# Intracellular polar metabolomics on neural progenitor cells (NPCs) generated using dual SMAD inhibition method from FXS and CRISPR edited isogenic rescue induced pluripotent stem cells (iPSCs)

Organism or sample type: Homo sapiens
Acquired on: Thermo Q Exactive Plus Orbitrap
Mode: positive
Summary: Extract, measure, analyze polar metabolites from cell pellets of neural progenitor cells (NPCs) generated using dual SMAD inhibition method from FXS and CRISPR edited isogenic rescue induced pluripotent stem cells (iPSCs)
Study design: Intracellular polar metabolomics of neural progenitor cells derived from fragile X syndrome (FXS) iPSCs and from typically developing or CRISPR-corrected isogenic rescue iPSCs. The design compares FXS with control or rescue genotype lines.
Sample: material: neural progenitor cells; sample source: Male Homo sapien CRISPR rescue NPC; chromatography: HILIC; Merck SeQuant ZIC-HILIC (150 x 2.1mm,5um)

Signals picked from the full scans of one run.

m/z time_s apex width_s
184.181 9 4.8e4 13
200.139 10 4.2e4 17
190.134 10 3.5e4 19
178.133 12 6.7e4 7
283.175 12 5.5e4 25
133.079 12 4.8e4 17
186.222 13 6.2e4 19
199.083 13 4.2e4 9
239.248 13 3.5e4 16
206.081 15 5.0e4 22
123.051 15 4.2e4 13
123.067 15 4.1e4 13
353.207 15 4.0e4 12
147.092 15 3.9e4 10
235.107 15 3.8e4 6
178.133 17 5.8e4 6
226.107 17 4.2e4 16
214.099 17 4.0e4 17
168.102 17 3.3e4 19
89.060 19 3.3e4 12
119.118 20 5.4e4 22
214.984 20 5.1e4 7
83.050 20 5.0e4 17
178.114 23 5.7e4 17
178.108 23 4.9e4 26
213.113 23 4.3e4 20
251.248 23 3.7e4 22
233.044 25 5.3e4 9
117.066 25 5.2e4 33
141.051 26 5.6e4 23
143.034 26 4.9e4 23
215.158 26 3.7e4 9
208.023 27 1.2e5 52
228.123 27 5.3e4 19
142.106 30 6.1e4 55
239.212 30 5.3e4 19
224.103 30 5.2e4 12
360.362 30 4.7e4 19
237.163 30 4.6e4 13
232.154 32 7.0e4 7
157.061 32 3.6e4 14
118.082 33 1.2e5 45
321.131 33 5.2e4 46
174.103 33 4.8e4 13
268.092 33 4.7e4 7
115.070 33 3.8e4 13
277.104 35 5.6e4 78
94.045 35 4.8e4 20
409.183 35 4.6e4 43
339.311 35 3.9e4 27
98.072 36 5.0e5 49
138.091 36 6.1e4 58
73.085 36 4.9e4 43
217.118 36 4.8e4 30
165.077 36 4.7e4 25
153.077 36 4.6e4 10
184.097 36 4.4e4 32
174.076 36 4.3e4 26
192.065 36 3.7e4 16
140.070 38 1.3e5 19
344.227 38 6.3e4 33
233.092 38 5.0e4 35
186.222 38 4.9e4 23
187.144 38 4.9e4 22
147.076 38 4.7e4 23
663.453 38 4.6e4 25
174.112 38 4.6e4 19
132.166 38 4.3e4 26
270.097 38 4.3e4 9
181.108 38 3.9e4 12
170.092 38 3.9e4 22
257.960 39 5.7e4 29
176.082 39 5.5e4 42
236.103 39 5.1e4 30
233.044 39 4.7e4 25
201.160 40 3.9e4 12
365.157 43 6.3e4 55
280.121 43 3.8e4 10
240.090 45 5.9e4 10
168.076 45 5.8e4 23
116.090 45 4.8e4 38
170.100 45 4.2e4 17
214.984 45 3.7e4 22
319.072 45 3.7e4 13
104.037 46 3.6e4 7
178.114 48 7.5e4 23
227.139 48 4.3e4 16
282.119 49 5.3e4 20
154.050 49 4.7e4 27
143.034 49 4.0e4 14
130.164 51 7.4e4 25
237.123 51 6.8e4 30
219.105 51 5.7e4 16
153.077 51 4.8e4 16
147.092 51 4.2e4 13
209.096 52 8.0e4 30
161.128 52 4.7e4 22
150.091 52 4.3e4 14
214.099 52 4.1e4 13
180.077 52 4.1e4 12
118.091 53 1.0e5 50
136.067 53 7.2e4 36
91.095 53 6.8e4 69
240.113 53 5.8e4 12
300.201 53 4.9e4 16
283.175 53 4.8e4 35
170.092 53 4.4e4 16
87.100 53 4.2e4 10
140.118 55 7.1e5 14
160.062 55 6.7e4 82
241.118 55 6.5e4 43
230.102 55 6.1e4 10
268.118 55 5.9e4 13
344.227 55 5.9e4 56
184.144 55 5.2e4 22
174.103 55 5.2e4 13
131.156 55 5.1e4 19
245.113 55 5.1e4 12
137.107 55 4.9e4 16
261.087 55 4.5e4 12
236.164 55 4.5e4 38
388.342 55 4.4e4 17
240.109 55 4.4e4 12
224.139 55 4.2e4 26
192.175 56 1.3e5 35
140.071 56 1.1e5 49
83.050 56 4.6e4 35
232.154 58 6.6e4 42
223.165 58 5.1e4 32
181.133 58 4.4e4 16
166.134 58 4.0e4 7
110.073 58 3.6e4 7
268.089 59 5.7e4 10
203.121 59 5.6e4 29
142.159 59 4.7e4 50
73.077 61 6.1e5 81
157.170 61 9.3e4 25
221.186 61 6.3e4 84
117.066 61 4.9e4 16
165.077 61 4.2e4 19
100.051 62 5.4e4 55
141.139 62 5.0e4 12
154.050 62 5.0e4 48
174.076 64 4.8e4 10
115.087 65 6.4e5 7
144.927 65 6.1e4 53
234.185 65 5.5e4 53
180.065 65 4.8e4 10
174.112 65 4.6e4 16
209.013 66 7.0e4 85
268.118 66 5.7e4 30
188.176 66 5.6e4 46
214.099 66 5.3e4 12
388.342 66 5.0e4 6
178.108 66 4.9e4 13
123.067 66 4.5e4 23
96.064 68 7.0e4 79
213.232 68 6.7e4 23
163.133 68 3.9e4 7
176.071 68 3.8e4 16
132.056 69 5.2e4 100
278.903 69 4.6e4 10
152.057 71 1.3e5 107
73.085 71 5.3e4 26
129.139 71 4.8e4 13
207.113 71 4.7e4 36
337.296 72 7.1e4 49
238.118 72 5.5e4 25
113.090 72 4.3e4 23
353.206 72 3.5e4 7
150.091 74 5.1e4 25
120.081 74 5.1e4 17
128.107 74 4.7e4 10
202.127 74 3.3e4 7
187.144 75 5.9e4 56
85.040 75 5.8e4 81
146.165 75 5.7e4 40
245.113 75 5.3e4 35
170.100 75 5.1e4 19
199.083 75 4.3e4 12
226.107 75 3.7e4 16
139.106 77 6.3e4 62
191.093 77 4.4e4 16
100.040 77 4.3e4 22
122.071 78 1.6e5 111
156.065 78 5.7e4 48
141.139 78 5.7e4 30
223.065 78 5.3e4 14
144.927 78 5.0e4 22
245.149 78 4.3e4 19
98.072 79 5.5e5 58
178.129 79 8.1e4 42
170.092 79 6.2e4 32
122.096 79 5.5e4 26
196.080 79 5.3e4 25
168.138 79 5.2e4 14
136.066 79 5.0e4 16
163.050 79 4.4e4 14
284.196 79 3.9e4 13
140.118 81 7.2e5 48
